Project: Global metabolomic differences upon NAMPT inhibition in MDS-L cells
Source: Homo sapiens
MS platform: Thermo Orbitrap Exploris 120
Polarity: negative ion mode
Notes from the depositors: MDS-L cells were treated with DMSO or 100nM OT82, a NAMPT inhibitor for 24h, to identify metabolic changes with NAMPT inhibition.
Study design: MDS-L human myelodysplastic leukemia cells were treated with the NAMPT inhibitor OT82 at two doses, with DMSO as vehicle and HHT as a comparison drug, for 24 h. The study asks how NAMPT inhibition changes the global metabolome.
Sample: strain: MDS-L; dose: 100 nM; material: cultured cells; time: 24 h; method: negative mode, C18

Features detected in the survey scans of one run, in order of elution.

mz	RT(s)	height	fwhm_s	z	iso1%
160.936	134	3.0e5	5	-	-
342.153	134	3.0e5	2	-	-
351.230	134	2.7e5	1	-	-
419.283	134	2.2e5	3	-	-
861.550	134	1.7e5	4	1	49
299.223	134	1.6e5	3	-	-
355.153	134	1.4e5	1	-	-
308.198	134	1.2e5	9	-	-
601.451	134	1.2e5	2	-	-
387.294	134	1.0e5	10	-	-
329.234	134	8.0e4	3	-	-
393.313	134	7.8e4	9	-	-
373.187	134	6.4e4	2	-	-
153.869	134	6.4e4	4	-	-
813.548	134	6.3e4	6	-	-
378.301	134	5.9e4	4	-	-
135.042	134	5.0e4	4	-	-
641.358	134	3.6e5	2	1	42
317.131	134	2.4e5	1	-	-
293.153	134	2.4e5	1	-	-
145.051	134	2.1e5	1	-	-
132.900	134	1.8e5	8	-	-
260.183	134	1.4e5	2	-	-
764.524	134	1.4e5	4	-	-
137.892	134	1.1e5	7	-	-
95.025	134	1.0e5	4	-	-
738.508	134	8.4e4	6	-	-
136.893	134	7.2e4	4	-	-
842.506	134	6.8e4	2	-	-
590.472	134	5.0e4	2	-	-
513.435	134	2.0e5	2	1	37
397.093	134	1.0e5	2	-	-
464.851	134	1.0e5	2	-	-
615.503	134	9.9e4	2	-	-
165.041	134	9.9e4	6	-	-
301.129	134	8.5e4	6	-	-
399.252	134	7.3e4	11	-	-
315.075	134	3.8e5	2	-	-
346.260	134	1.1e5	1	-	-
344.170	134	9.9e4	2	-	-
768.531	134	9.0e4	4	-	-
73.030	134	5.8e4	4	-	-
349.055	135	1.2e5	2	-	-
85.030	135	1.1e5	4	-	-
287.114	135	1.0e5	15	-	-
351.052	135	9.0e4	2	-	-
331.140	135	7.9e4	13	-	-
498.263	135	7.7e4	2	-	-
100.934	135	7.1e4	2	-	-
472.267	135	6.7e4	3	-	-
199.098	135	6.2e4	8	-	-
136.863	135	2.3e5	3	-	-
711.981	135	1.7e5	5	-	-
867.518	135	1.7e5	3	1	51
122.025	135	7.3e4	6	-	-
102.957	135	6.7e4	8	-	-
521.387	135	6.1e4	1	-	-
117.020	135	5.3e4	3	-	-
446.242	135	2.7e5	15	-	-
253.142	135	1.5e5	2	-	-
343.177	135	1.2e5	5	-	-
354.203	135	1.1e5	15	-	-
445.247	135	6.7e4	3	-	-
838.560	135	6.4e4	9	-	-
913.580	135	6.2e4	2	-	-
776.553	135	6.1e4	4	-	-
113.061	135	5.4e4	9	-	-
269.103	135	4.0e4	1	-	-
579.412	135	1.6e5	1	-	-
393.374	135	1.2e5	6	-	-
669.299	135	6.2e4	2	-	-
113.024	135	5.8e4	5	-	-
140.986	135	5.7e4	9	-	-
367.168	135	5.3e4	4	-	-
463.166	136	1.3e5	1	-	-
645.532	136	9.7e4	2	-	-
327.180	136	9.6e4	2	-	-
587.239	136	7.6e4	5	-	-
863.566	136	2.1e5	8	1	47
84.951	136	1.8e5	9	-	-
397.254	136	1.6e5	12	-	-
711.479	136	1.3e5	4	-	-
345.168	136	1.1e5	5	-	-
787.533	136	8.4e4	5	-	-
501.111	136	6.6e4	16	-	-
487.419	136	5.5e4	4	-	-
379.244	136	1.1e5	7	-	-
257.140	136	7.9e4	2	-	-
299.149	136	6.6e4	18	-	-
795.551	136	5.2e4	3	-	-
96.970	137	3.5e5	6	-	-
426.188	137	2.9e5	10	-	-
653.358	137	1.2e5	11	-	-
594.376	137	1.2e5	29	-	-
194.049	137	1.0e5	16	-	-
383.280	137	8.9e4	3	-	-
724.487	137	8.7e4	5	2	95
597.368	137	7.8e4	11	-	-
368.193	137	6.3e4	3	-	-
369.259	137	6.3e4	3	-	-
68.014	137	5.8e4	2	-	-
511.313	137	5.7e4	4	-	-
317.124	137	5.6e4	3	-	-
811.533	137	5.3e4	4	-	-
455.277	137	5.1e4	6	-	-
685.464	137	5.0e4	3	-	-
99.009	137	4.2e4	2	-	-
327.254	137	3.4e5	2	1	28
397.226	137	1.5e5	9	-	-
248.582	137	1.4e5	9	-	-
775.549	137	1.3e5	6	-	-
199.007	137	9.3e4	14	-	-
310.178	137	9.0e4	4	-	-
412.172	137	8.6e4	5	-	-
239.165	137	7.9e4	4	-	-
699.980	137	7.2e4	6	-	-
489.269	137	6.7e4	5	-	-
227.129	137	5.3e4	4	-	-
596.348	137	5.2e4	2	-	-
409.262	137	1.0e5	3	-	-
217.108	137	7.8e4	3	-	-
134.035	137	6.4e4	2	-	-
219.088	137	5.2e4	2	-	-
136.863	137	2.4e5	2	-	-
527.253	137	2.0e5	3	-	-
441.263	137	1.8e5	35	1	36
712.988	137	1.2e5	2	-	-
474.388	137	1.1e5	6	-	-
685.965	137	9.3e4	3	2	65
843.518	137	9.0e4	3	-	-
417.172	137	7.0e4	12	-	-
119.035	137	7.0e4	3	-	-
267.197	137	6.8e4	5	-	-
545.264	137	6.3e4	5	-	-
285.098	137	6.2e4	10	-	-
517.393	137	5.4e4	1	-	-
321.211	137	4.9e4	3	-	-
71.014	137	4.9e4	12	-	-
469.282	138	3.2e5	22	-	-
329.288	138	2.9e5	16	-	-
342.173	138	2.3e5	10	-	-
272.231	138	1.2e5	3	-	-
677.449	138	1.0e5	10	-	-
261.098	138	6.8e4	5	-	-
409.245	138	5.8e4	5	-	-
352.202	138	1.7e5	3	-	-
427.182	138	1.6e5	16	-	-
256.236	138	1.4e5	9	-	-
273.098	138	1.4e5	8	-	-
889.572	138	1.1e5	5	-	-
698.471	138	9.4e4	6	2	104
160.868	138	7.6e4	4	-	-
245.067	138	7.5e4	7	-	-
618.485	138	6.8e4	3	-	-
725.493	138	6.4e4	3	2	107
315.145	138	5.8e4	10	-	-
424.273	138	5.5e4	3	-	-
399.275	138	5.0e4	2	-	-
137.024	138	3.6e4	2	-	-
712.485	138	1.4e5	6	-	-
85.030	138	8.2e4	5	-	-
392.292	138	6.6e4	5	-	-
438.253	138	6.4e4	1	-	-
289.129	138	6.4e4	4	-	-
320.190	138	5.1e4	3	-	-
134.047	138	4.6e4	4	-	-
248.080	138	3.7e5	16	-	-
368.266	138	3.3e5	52	-	-
201.077	138	1.4e5	18	-	-
539.326	138	6.9e4	11	-	-
314.242	138	6.3e4	2	-	-
74.025	138	5.0e4	3	-	-
221.155	139	2.7e5	1	-	-
127.897	139	1.4e5	26	-	-
596.334	139	9.9e4	2	-	-
317.161	139	7.0e4	4	-	-
158.976	139	3.8e4	6	-	-
241.072	139	1.1e5	7	-	-
485.271	139	9.7e4	5	-	-
448.167	139	5.9e4	2	-	-
869.534	139	5.4e4	2	-	-
266.151	139	2.5e5	48	-	-
340.203	139	1.6e5	15	-	-
527.450	139	1.1e5	2	-	-
217.072	139	8.3e4	11	-	-
403.138	139	7.7e4	14	-	-
204.973	139	7.2e4	9	-	-
321.210	139	6.7e4	2	-	-
179.035	139	6.3e4	4	-	-
231.051	139	6.2e4	4	-	-
311.981	139	4.6e4	5	-	-
526.203	140	1.4e5	19	-	-
613.032	140	1.2e5	2	-	-
97.066	140	1.2e5	8	-	-
241.996	140	8.5e4	6	-	-
381.260	140	7.9e4	11	-	-
381.231	140	7.9e4	5	-	-
503.360	140	5.8e4	1	-	-
399.975	140	4.3e4	2	-	-
166.994	140	2.7e5	42	-	-
114.936	140	2.0e5	22	-	-
313.165	140	1.1e5	11	-	-
549.290	140	1.1e5	12	-	-
135.971	140	9.3e4	4	-	-
267.144	140	9.0e4	11	-	-
911.565	140	8.9e4	9	1	67
279.164	140	6.4e4	10	-	-
221.800	140	5.1e4	5	-	-
275.114	140	4.6e4	2	-	-
506.137	140	4.2e4	3	-	-
239.092	140	3.8e4	2	-	-
214.859	140	3.6e4	5	-	-
341.270	140	9.6e4	3	-	-
590.267	140	8.1e4	9	-	-
113.989	140	5.7e4	4	-	-
678.451	140	5.4e4	6	-	-
355.286	140	4.9e4	2	-	-
811.533	140	3.9e4	2	-	-
267.158	140	3.3e4	3	-	-
180.034	140	2.0e5	53	-	-
133.992	140	8.8e4	6	-	-
433.336	140	6.8e4	12	-	-
212.979	140	5.4e4	3	-	-
271.082	140	5.2e4	7	-	-
243.160	140	4.6e4	11	-	-
527.200	140	3.9e4	4	-	-
344.175	141	1.8e5	7	-	-
515.450	141	3.3e5	2	1	31
118.918	141	9.1e4	3	-	-
491.359	141	8.7e4	2	-	-
466.310	141	7.4e4	14	-	-
156.997	141	5.9e4	16	-	-
285.083	141	5.7e4	5	-	-
501.110	141	5.2e4	2	-	-
275.150	141	4.5e4	2	-	-
85.004	141	4.5e4	5	-	-
236.096	141	1.8e5	21	-	-
401.141	141	1.6e5	11	-	-
450.271	141	1.1e5	12	-	-
551.363	141	8.2e4	16	-	-
307.159	141	7.8e4	8	-	-
447.236	141	7.2e4	7	-	-
207.012	141	5.8e4	9	-	-
491.191	141	5.2e4	5	-	-
317.124	141	5.1e4	5	-	-
503.209	141	4.7e4	3	-	-
95.952	141	4.1e4	6	-	-
353.206	141	4.0e4	2	-	-
671.297	141	3.9e4	4	-	-
337.206	141	1.3e5	14	-	-
168.989	141	1.0e5	25	-	-
773.534	141	6.4e4	8	-	-
115.076	141	5.6e4	2	-	-
255.088	142	1.3e5	5	-	-
285.244	142	1.2e5	3	-	-
135.945	142	7.9e4	15	-	-
442.266	142	6.9e4	14	-	-
285.207	142	5.2e4	6	-	-
819.595	142	4.8e4	5	-	-
568.982	142	1.2e5	1	-	-
443.259	142	9.3e4	9	-	-
287.994	142	7.8e4	19	-	-
113.024	142	6.2e4	3	-	-
200.174	142	5.9e4	1	-	-
256.846	142	5.5e4	4	-	-
330.292	142	5.5e4	12	-	-
535.349	142	5.0e4	5	-	-
145.027	142	4.8e4	3	-	-
213.113	142	4.0e4	2	-	-
75.009	142	3.9e4	2	-	-
513.355	142	3.4e4	6	-	-
423.074	142	1.2e5	2	-	-
563.248	142	1.2e5	12	-	-
505.375	142	8.9e4	2	-	-
604.958	142	7.6e4	1	-	-
596.348	142	4.3e4	9	-	-
283.228	142	1.1e5	4	-	-
344.170	142	8.7e4	2	-	-
352.201	142	8.1e4	5	-	-
441.253	142	7.8e4	3	-	-
221.082	142	6.3e4	14	-	-
780.519	142	4.9e4	9	-	-
337.236	142	4.5e4	2	-	-
168.034	142	4.5e4	4	-	-
129.976	142	4.4e4	2	-	-
701.540	142	4.3e4	3	-	-
595.370	142	4.2e4	2	-	-
162.866	142	4.0e4	6	-	-
409.271	142	2.6e4	2	-	-
653.459	143	5.8e4	5	-	-
135.043	143	5.3e4	4	-	-
536.407	143	4.3e4	4	-	-
213.077	143	8.2e4	13	-	-
311.296	143	3.8e4	2	-	-
698.973	143	3.8e4	3	-	-
447.245	143	3.0e4	2	-	-
515.281	143	4.7e4	5	-	-
215.129	143	3.0e4	2	-	-
589.336	144	1.8e5	13	-	-
819.518	144	1.3e5	2	1	49
779.517	144	6.6e4	14	-	-
295.228	144	6.3e4	4	-	-
162.914	144	4.9e4	4	-	-
511.313	144	4.9e4	5	-	-
321.210	144	4.0e4	2	-	-
173.118	144	3.8e4	3	-	-
118.933	144	3.8e5	10	-	-
670.038	144	7.8e4	2	-	-
645.993	144	6.5e4	1	-	-
119.933	144	5.9e4	6	-	-
134.047	144	3.5e4	3	-	-
68.996	144	3.2e5	72	-	-
158.871	144	1.4e5	3	-	-
215.056	144	9.9e4	13	-	-
612.386	144	6.9e4	6	-	-
189.077	144	4.9e4	7	-	-
581.318	144	4.8e4	5	-	-
169.087	144	4.7e4	4	-	-
315.181	144	2.9e4	1	-	-
587.339	144	3.7e5	42	1	46
593.373	144	3.0e5	15	-	-
614.358	144	2.6e5	39	-	-
585.528	144	1.5e5	21	-	-
613.560	144	1.4e5	5	-	-
311.259	144	1.1e5	2	-	-
163.040	144	8.1e4	6	-	-
201.113	144	7.4e4	10	-	-
196.028	144	6.9e4	14	-	-
393.313	144	5.9e4	8	-	-
179.035	144	5.8e4	12	-	-
257.139	144	5.6e4	15	-	-
368.193	144	5.4e4	3	-	-
155.071	144	5.4e4	5	-	-
217.108	144	5.1e4	2	-	-
288.779	144	5.0e4	3	-	-
395.293	144	4.8e4	4	-	-
285.134	144	4.3e4	11	-	-
818.488	144	4.1e4	2	-	-
455.277	144	3.9e4	5	-	-
663.506	144	3.7e4	5	-	-
479.356	144	3.7e4	2	-	-
425.258	144	3.3e4	2	-	-
779.570	144	3.2e4	4	-	-
136.863	145	2.6e5	8	-	-
245.103	145	2.1e5	44	-	-
259.119	145	1.3e5	14	-	-
368.219	145	7.5e4	6	-	-
618.485	145	7.1e4	4	-	-
561.438	145	7.0e4	10	-	-
301.129	145	5.7e4	16	-	-
146.962	145	5.2e4	3	-	-
679.547	145	3.8e4	2	-	-
158.976	145	3.5e4	2	-	-
155.035	145	3.4e4	5	-	-
424.273	145	3.0e4	2	-	-
130.931	145	4.3e4	5	-	-
329.160	145	4.0e4	2	-	-
66.018	145	3.9e4	6	-	-
68.002	145	3.8e4	3	-	-
211.170	145	3.8e5	2	-	-
541.466	145	1.6e5	2	1	30
271.119	145	6.5e4	2	-	-
68.014	145	5.0e4	10	-	-
225.113	145	4.4e4	2	-	-
85.004	145	4.4e4	2	-	-
355.285	145	3.9e4	5	-	-
445.247	145	3.8e4	3	-	-
303.109	145	5.6e4	13	-	-
392.284	146	4.5e4	2	-	-
145.051	146	7.9e4	5	-	-
315.254	146	4.9e4	2	-	-
103.957	146	4.5e4	6	-	-
102.957	146	3.4e4	7	-	-
515.235	146	3.3e4	3	-	-
287.150	146	3.1e4	2	-	-
518.210	146	3.0e4	3	-	-
113.061	146	6.1e4	2	-	-
227.056	146	4.8e4	2	-	-
75.009	146	4.1e4	9	-	-
472.267	146	3.4e4	7	-	-
389.181	146	2.7e4	2	-	-
580.339	147	2.4e5	1	1	22
227.015	147	6.8e4	12	-	-
489.269	147	5.1e4	10	-	-
698.471	147	3.5e4	2	-	-
255.197	147	3.2e4	4	-	-
505.375	147	2.9e5	2	1	31
607.443	147	2.0e5	2	1	42
281.173	147	1.9e5	2	-	-
174.049	147	8.6e4	11	-	-
295.158	147	7.4e4	1	-	-
227.129	147	5.9e4	10	-	-
544.484	147	3.8e4	2	-	-
775.547	147	3.5e4	2	-	-
361.187	147	2.0e5	2	-	-
673.563	147	1.2e5	2	1	49
211.134	147	1.2e5	2	-	-
185.045	147	4.9e4	8	-	-
264.161	147	4.9e4	2	-	-
699.477	147	4.7e4	5	-	-
